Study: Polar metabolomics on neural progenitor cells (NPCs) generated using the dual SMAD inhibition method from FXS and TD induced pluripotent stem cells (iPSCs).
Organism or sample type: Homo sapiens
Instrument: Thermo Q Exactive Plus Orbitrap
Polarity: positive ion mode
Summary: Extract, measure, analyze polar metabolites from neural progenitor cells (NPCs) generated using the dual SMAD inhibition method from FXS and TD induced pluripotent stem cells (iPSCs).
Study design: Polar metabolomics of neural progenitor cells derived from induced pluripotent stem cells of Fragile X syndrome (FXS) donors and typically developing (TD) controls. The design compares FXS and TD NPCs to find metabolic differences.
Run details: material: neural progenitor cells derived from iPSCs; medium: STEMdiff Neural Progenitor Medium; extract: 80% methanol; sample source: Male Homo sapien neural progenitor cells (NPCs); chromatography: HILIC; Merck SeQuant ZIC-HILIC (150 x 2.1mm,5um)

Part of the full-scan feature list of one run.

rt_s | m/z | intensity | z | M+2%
478 | 132.447 | 2.5e5 | - | -
478 | 76.040 | 2.4e5 | - | -
478 | 479.138 | 2.2e5 | - | -
479 | 259.107 | 5.3e5 | - | -
479 | 343.164 | 5.2e5 | - | -
479 | 131.082 | 4.5e5 | - | -
479 | 222.035 | 4.5e5 | - | -
479 | 194.077 | 4.4e5 | - | -
479 | 132.047 | 3.8e5 | - | -
479 | 446.159 | 3.0e5 | - | -
479 | 116.107 | 2.4e5 | - | -
479 | 120.081 | 2.0e5 | - | -
479 | 124.999 | 1.9e5 | - | -
481 | 370.052 | 6.7e5 | - | -
481 | 96.045 | 5.3e5 | - | -
481 | 132.096 | 4.2e5 | - | -
481 | 391.101 | 2.2e5 | - | -
481 | 97.040 | 2.0e5 | - | -
481 | 239.069 | 2.0e5 | - | -
482 | 160.060 | 5.5e5 | - | -
482 | 132.126 | 3.2e5 | - | -
482 | 347.085 | 2.3e5 | - | -
482 | 217.130 | 2.1e5 | - | -
482 | 98.097 | 1.8e5 | - | -
482 | 768.122 | 1.7e5 | - | -
483 | 145.097 | 2.0e5 | - | -
483 | 284.197 | 1.6e5 | - | -
485 | 218.150 | 6.8e5 | - | -
486 | 193.122 | 3.1e5 | - | -
488 | 136.062 | 6.2e5 | - | -
488 | 358.164 | 3.8e5 | - | -
488 | 147.051 | 3.2e5 | - | -
488 | 242.175 | 1.7e5 | - | -
489 | 73.790 | 5.7e5 | - | -
489 | 276.119 | 3.3e5 | - | -
489 | 708.079 | 3.1e5 | - | -
489 | 294.061 | 2.3e5 | - | -
490 | 107.061 | 3.1e5 | - | -
490 | 385.174 | 2.8e5 | - | -
490 | 84.051 | 2.8e5 | - | -
